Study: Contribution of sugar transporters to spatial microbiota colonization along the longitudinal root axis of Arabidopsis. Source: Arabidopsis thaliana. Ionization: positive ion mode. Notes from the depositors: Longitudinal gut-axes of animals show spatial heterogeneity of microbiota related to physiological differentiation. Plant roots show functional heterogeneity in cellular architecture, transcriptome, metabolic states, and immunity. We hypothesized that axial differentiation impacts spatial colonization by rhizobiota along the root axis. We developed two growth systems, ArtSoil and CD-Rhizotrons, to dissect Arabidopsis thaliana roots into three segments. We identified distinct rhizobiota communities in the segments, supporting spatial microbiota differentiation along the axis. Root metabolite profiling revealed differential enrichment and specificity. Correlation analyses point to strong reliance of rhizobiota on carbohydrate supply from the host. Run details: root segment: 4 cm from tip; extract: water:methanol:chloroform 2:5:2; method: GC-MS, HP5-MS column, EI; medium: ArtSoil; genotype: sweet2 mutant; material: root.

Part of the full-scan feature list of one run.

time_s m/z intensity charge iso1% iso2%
1002 113.0 2.2e3 - - -
1002 247.1 2.1e3 1 23 -
1002 201.1 1.9e3 - - -
1002 215.1 1.8e3 - - -
1002 109.0 1.2e3 - - -
1002 126.0 7.6e3 - - -
1002 155.1 4.9e3 - - -
1002 83.1 3.7e3 - - -
1002 125.0 2.2e3 - - -
1002 213.0 1.4e3 - - -
1002 157.1 1.0e4 1 13 10
1002 139.1 5.2e3 1 16 17
1002 229.1 3.3e3 1 27 -
1002 143.0 2.2e3 - - -
1002 231.1 1.8e3 - - -
1002 108.0 1.6e3 - - -
1003 146.0 1.2e3 - - -
1004 85.0 1.9e3 - - -
1005 218.1 2.1e3 - - -
1005 146.0 1.3e3 - - -
1007 221.0 2.2e3 - - -
1011 156.0 1.2e3 - - -
1011 231.0 1.6e3 - - -
1011 96.1 7.2e3 - - -
1011 124.0 2.5e3 - - -
1011 137.0 2.1e3 - - -
1012 157.1 8.3e3 1 15 -
1012 95.1 8.0e3 - - -
1012 262.2 6.4e3 1 24 -
1012 82.1 5.7e3 - - -
1012 97.1 5.4e3 - - -
1012 83.1 5.3e3 - - -
1012 109.1 5.2e3 - - -
1012 150.1 5.2e3 - - -
1012 135.1 5.1e3 - - -
1012 121.1 4.4e3 - - -
1012 68.1 4.4e3 - - -
1012 155.1 4.0e3 - - -
1012 178.1 4.0e3 - - -
1012 110.1 3.9e3 - - -
1012 94.0 3.8e3 - - -
1012 139.1 3.7e3 - - -
1012 107.0 3.4e3 - - -
1012 136.1 3.2e3 - - -
1012 111.1 3.1e3 - - -
1012 164.1 2.5e3 - - -
1012 122.0 2.4e3 - - -
1012 151.0 2.0e3 - - -
1012 409.1 2.0e3 1 43 19
1012 173.0 1.8e3 - - -
1012 201.1 1.7e3 - - -
1012 213.1 1.7e3 - - -
1012 99.0 1.4e3 - - -
1012 215.0 1.4e3 - - -
1012 205.1 1.3e3 - - -
1012 152.0 1.2e3 - - -
1012 229.1 3.6e3 1 21 -
1012 220.1 2.6e3 - - -
1012 123.0 2.6e3 - - -
1012 163.0 2.0e3 - - -
1012 138.1 1.8e3 - - -
1012 187.1 1.7e3 - - -
1012 179.0 1.4e3 - - -
1012 247.1 1.4e3 1 18 -
1012 165.0 1.3e3 - - -
1012 125.0 1.4e3 - - -
1013 132.0 3.7e3 - - -
1013 98.0 2.4e3 - - -
1013 264.2 1.9e3 - - -
1013 180.1 1.3e3 - - -
1014 339.3 9.9e3 1 28 -
1014 84.0 3.4e3 - - -
1014 160.1 3.9e3 - - -
1014 130.0 2.7e3 - - -
1014 402.3 1.7e3 1 43 -
1015 94.1 4.9e3 - - -
1015 116.0 2.3e3 - - -
1015 92.0 1.7e3 - - -
1015 143.0 1.6e3 - - -
1015 120.0 1.4e3 - - -
1015 95.1 1.0e4 - - -
1015 93.1 8.3e3 - - -
1015 108.0 8.0e3 - - -
1015 80.0 7.0e3 - - -
1015 107.1 5.9e3 - - -
1015 91.0 5.5e3 - - -
1015 121.0 5.1e3 - - -
1015 335.2 4.9e3 1 31 -
1015 135.1 4.8e3 - - -
1015 105.0 3.7e3 - - -
1015 119.0 3.6e3 - - -
1015 122.1 3.4e3 - - -
1015 173.1 2.8e3 - - -
1015 136.1 2.5e3 - - -
1015 159.0 1.8e3 - - -
1015 161.1 1.6e3 - - -
1015 129.0 9.4e3 - - -
1015 145.0 6.0e3 - - -
1015 163.0 2.4e3 - - -
1015 134.0 2.0e3 - - -
1015 185.0 1.8e3 - - -
1015 175.0 1.6e3 - - -
1016 199.0 2.2e3 - - -
1016 222.1 2.0e3 - - -
1016 340.2 3.2e3 - - -
1016 264.2 2.1e3 - - -
1018 262.1 2.5e3 - - -
1018 172.0 1.3e3 - - -
1018 394.2 2.7e3 - - -
1018 305.1 1.9e3 - - -
1018 221.0 1.6e3 - - -
1018 365.1 1.5e3 - - -
1018 202.0 1.2e3 - - -
1018 217.1 7.7e3 1 23 17
1018 364.2 3.2e3 - - -
1018 189.0 2.2e3 - - -
1018 393.2 1.8e3 - - -
1018 114.0 1.5e3 - - -
1018 395.1 1.4e3 1 40 -
1018 277.1 1.3e3 - - -
1019 357.2 8.1e3 1 34 16
1019 372.1 1.3e3 1 33 -
1023 64.9 1.2e3 - - -
1023 154.1 6.9e3 - - -
1023 82.1 6.9e3 - - -
1023 101.0 6.2e3 - - -
1023 210.1 3.7e3 - - -
1023 139.1 3.6e3 - - -
1023 110.1 3.3e3 - - -
1023 88.0 2.4e3 - - -
1023 124.0 1.9e3 - - -
1023 108.0 1.6e3 - - -
1023 151.0 1.4e3 - - -
1023 114.0 1.4e3 - - -
1023 135.1 9.7e3 1 15 24
1023 96.1 9.6e3 - - -
1023 255.2 8.6e3 1 26 -
1023 93.1 8.4e3 - - -
1023 173.0 8.3e3 - - -
1023 121.1 7.7e3 1 16 -
1023 229.1 7.4e3 - - -
1023 115.0 7.0e3 - - -
1023 125.1 6.8e3 - - -
1023 311.2 6.7e3 - - -
1023 157.0 6.7e3 - - -
1023 107.1 6.5e3 - - -
1023 283.2 6.3e3 1 25 -
1023 174.1 6.2e3 - - -
1023 223.2 6.2e3 - - -
1023 285.2 6.2e3 1 31 12
1023 68.1 6.2e3 - - -
1023 213.1 6.0e3 1 20 -
1023 355.3 5.9e3 - - -
1023 244.1 5.6e3 - - -
1023 87.0 5.5e3 - - -
1023 269.1 4.8e3 - - -
1023 86.0 4.7e3 - - -
1023 91.1 4.6e3 - - -
1023 113.1 4.1e3 - - -
1023 168.1 3.4e3 - - -
1023 167.1 3.0e3 - - -
1023 100.0 2.9e3 - - -
1023 181.1 2.6e3 - - -
1023 141.0 2.6e3 - - -
1023 312.2 2.6e3 - - -
1023 140.1 2.5e3 - - -
1023 163.1 2.4e3 - - -
1023 237.2 2.4e3 - - -
1023 90.0 2.3e3 - - -
1023 177.0 2.2e3 - - -
1023 245.1 2.1e3 - - -
1023 224.1 2.0e3 - - -
1023 266.2 1.9e3 - - -
1023 325.2 1.9e3 - - -
1023 175.0 1.9e3 - - -
1023 94.1 1.9e3 - - -
1023 102.0 1.8e3 - - -
1023 219.0 1.7e3 - - -
1023 158.0 1.5e3 - - -
1023 152.1 1.4e3 - - -
1023 182.1 1.4e3 - - -
1023 92.0 1.3e3 - - -
1023 138.0 1.2e3 - - -
1023 327.2 1.1e4 1 30 13
1023 199.1 7.7e3 - - -
1023 123.1 5.3e3 - - -
1023 126.0 5.1e3 - - -
1023 339.2 4.0e3 - - -
1023 189.0 3.3e3 - - -
1023 153.1 3.3e3 - - -
1023 216.1 3.0e3 - - -
1023 200.1 2.3e3 - - -
1023 267.0 1.7e3 - - -
1023 196.1 1.6e3 - - -
1023 265.1 1.6e3 - - -
1023 165.0 1.5e3 - - -
1023 247.1 1.3e3 - - -
1024 195.0 1.7e3 - - -
1024 238.2 1.3e3 - - -
1024 222.1 1.3e3 - - -
1025 291.1 1.4e3 - - -
1025 308.0 1.5e3 - - -
1025 190.0 1.3e3 - - -
1025 270.1 3.9e3 - - -
1025 305.1 2.7e3 - - -
1025 225.0 2.5e3 - - -
1025 407.1 2.3e3 1 30 -
1025 373.0 2.0e3 1 32 -
1025 387.1 1.9e3 1 40 -
1025 383.0 1.8e3 1 28 20
1025 389.1 1.6e3 - - -
1025 432.2 1.5e3 - - -
1025 319.0 1.4e3 - - -
1026 191.0 9.8e3 1 20 -
1026 398.1 4.8e3 1 31 19
1026 422.1 4.6e3 1 38 20
1026 369.1 4.3e3 - - -
1026 204.1 4.0e3 - - -
1026 230.1 3.5e3 - - -
1026 239.0 3.5e3 - - -
1026 169.0 2.4e3 - - -
1026 370.1 2.2e3 - - -
1026 142.0 2.1e3 - - -
1026 205.0 1.8e3 - - -
1026 331.1 1.7e3 - - -
1026 306.1 1.6e3 - - -
1026 497.1 1.5e3 1 41 -
1026 231.0 1.3e3 - - -
1026 240.0 1.2e3 - - -
1026 587.3 3.5e3 1 52 -
1026 318.1 3.4e3 - - -
1026 345.1 3.2e3 - - -
1026 394.1 1.8e3 - - -
1026 433.2 1.7e3 1 40 21
1026 589.2 1.2e3 1 27 -
1027 158.0 1.7e3 - - -
1027 188.0 1.6e3 - - -
1027 100.1 5.9e3 - - -
1027 210.0 3.3e3 - - -
1027 154.0 3.0e3 - - -
1027 274.1 2.5e3 - - -
1027 216.0 2.1e3 - - -
1027 114.0 2.0e3 - - -
1027 232.1 1.5e3 - - -
1027 112.0 1.4e3 - - -
1027 183.1 1.1e4 1 20 -
1027 325.1 9.2e3 1 32 -
1027 155.0 3.7e3 - - -
1027 218.1 3.5e3 - - -
1027 157.1 3.4e3 - - -
1027 324.1 3.1e3 - - -
1027 297.1 2.9e3 1 32 -
1027 259.1 2.8e3 1 29 -
1027 139.0 2.2e3 - - -
1027 346.1 1.9e3 - - -
1027 488.2 1.7e3 1 48 26
1027 197.0 1.4e3 - - -
1027 115.0 4.6e3 - - -
1027 516.2 2.2e3 1 49 25
1027 426.2 1.8e3 1 45 19
1027 258.0 1.7e3 - - -
1027 179.0 1.4e3 - - -
1027 172.0 1.2e3 - - -
1027 254.0 1.2e3 - - -
1031 335.1 4.4e3 1 35 17
1031 221.0 2.9e3 - - -
1031 143.0 1.6e3 - - -
1031 262.1 1.3e3 - - -
1031 231.0 1.2e3 - - -
1031 202.0 1.2e3 - - -
1031 201.0 1.2e3 - - -
1032 334.1 9.4e3 - - -
1032 217.0 5.8e3 - - -
1032 172.0 5.5e3 - - -
1032 394.2 4.1e3 - - -
1032 189.0 3.2e3 - - -
1032 393.1 2.3e3 - - -
1032 89.0 2.0e3 - - -
1032 277.1 1.5e3 - - -
1032 306.1 1.5e3 - - -
1032 245.0 1.2e3 - - -
1032 305.1 2.8e3 - - -
1032 365.1 2.3e3 1 32 20
1032 364.2 2.3e3 - - -
1032 173.0 2.3e3 - - -
1032 395.1 2.2e3 1 41 12
1032 235.1 2.1e3 1 26 21
1032 230.0 1.9e3 - - -
1032 307.0 1.2e3 - - -
1037 355.0 4.8e3 1 33 21
1037 429.1 4.1e3 1 38 -
1037 431.0 1.6e3 1 32 -
1037 221.0 4.5e3 1 27 15
1037 295.0 1.2e3 - - -
1039 144.0 1.3e3 - - -
1039 240.1 1.3e3 - - -
1039 70.0 3.8e3 - - -
1040 284.1 5.7e3 1 24 -
1040 152.1 3.0e3 - - -
1040 123.0 1.5e3 - - -
1042 331.0 1.4e3 - - -
1043 218.1 8.9e3 - - -
1043 219.0 2.4e3 - - -
1043 368.0 1.2e3 1 36 -
1043 117.0 8.5e3 1 16 -
1043 116.0 4.4e3 - - -
1043 101.0 2.5e3 - - -
1043 161.0 2.3e3 1 19 -
1044 221.0 2.6e3 - - -
1054 85.0 1.8e3 - - -
1055 98.0 2.2e3 - - -
1057 165.1 2.7e3 - - -
1057 319.1 2.0e3 1 33 -
1057 205.1 2.3e3 - - -
1057 342.0 1.4e3 - - -
1058 290.1 4.9e3 1 30 16
1061 159.0 1.2e3 - - -
1061 369.1 1.7e3 - - -
1061 221.0 6.0e3 - - -
1061 295.1 2.8e3 1 32 25
1061 222.0 1.7e3 - - -
1063 245.0 1.2e3 - - -
1068 204.1 4.1e3 - - -
1069 315.1 1.1e4 1 31 19
1069 218.0 2.5e3 - - -
1069 459.1 1.3e3 1 36 -
1069 219.0 1.2e3 - - -
1069 217.1 8.4e3 - - -
1070 129.0 3.4e3 - - -
1070 357.1 2.6e3 1 33 24
1070 157.0 1.7e3 - - -
1070 161.0 1.3e3 - - -
1070 210.9 1.2e3 - - -
1070 299.0 8.7e3 1 28 16
1070 387.1 6.1e3 1 36 29
1070 247.1 2.4e3 1 27 -
1070 160.0 2.0e3 - - -
1071 265.0 1.3e3 - - -
1074 157.0 3.7e3 - - -
1074 204.1 3.3e3 - - -
1074 331.1 2.7e3 1 36 -
1074 211.0 2.0e3 - - -
1074 205.0 1.5e3 - - -
1074 230.1 1.4e3 - - -
1074 162.9 1.3e3 - - -
1074 231.0 1.3e3 - - -
1075 217.1 8.4e3 - - -
1075 315.1 7.4e3 1 32 16
1075 247.1 7.3e3 1 22 15
1075 129.0 6.1e3 - - -
1075 101.0 2.6e3 - - -
1075 471.2 2.4e3 1 35 22
1075 219.0 1.5e3 - - -
1075 158.0 1.4e3 - - -
1075 160.1 6.4e3 - - -
1075 357.1 6.2e3 1 36 17
1075 116.0 2.8e3 - - -
1075 161.0 2.7e3 - - -
1075 218.0 2.6e3 - - -
1075 89.0 2.2e3 - - -
1075 130.0 2.2e3 - - -
1075 82.0 1.2e3 - - -
1075 142.9 1.2e3 - - -
1075 203.0 1.2e3 - - -
1075 314.0 2.2e3 - - -
1075 189.0 1.5e3 - - -
1075 186.0 1.5e3 - - -
1075 143.0 1.4e3 - - -
1075 155.9 1.2e3 - - -
1081 285.2 1.7e3 1 26 -
1081 245.0 1.6e3 - - -
1081 417.2 1.6e3 1 38 24
1081 205.0 2.0e3 - - -
1082 157.0 1.2e3 - - -
1082 315.0 2.1e3 1 32 26
1083 357.1 1.7e3 1 27 -
1083 247.1 1.6e3 - - -
1083 387.1 4.0e3 1 35 26
1083 299.1 4.6e3 - - -
1087 129.0 3.3e3 - - -
1087 83.0 1.3e3 - - -
1090 305.1 1.3e3 - - -
1090 292.1 1.7e3 - - -
1090 217.1 5.3e3 - - -
1090 204.1 4.4e3 - - -
1091 219.0 1.6e3 - - -
1091 375.1 1.2e3 - - -
1092 239.1 3.0e3 1 28 10
1093 116.0 1.3e3 - - -
1093 128.0 1.3e3 - - -
1094 341.0 2.1e3 - - -
1094 356.0 2.0e3 - - -
1094 221.1 6.2e3 - - -
1094 355.1 4.9e3 - - -
1094 222.0 1.7e3 - - -
1094 295.0 1.7e3 - - -
1094 357.0 1.4e3 1 38 -
1094 429.1 4.6e3 1 39 -
1094 431.1 1.9e3 1 27 30
1094 223.0 1.3e3 1 27 -
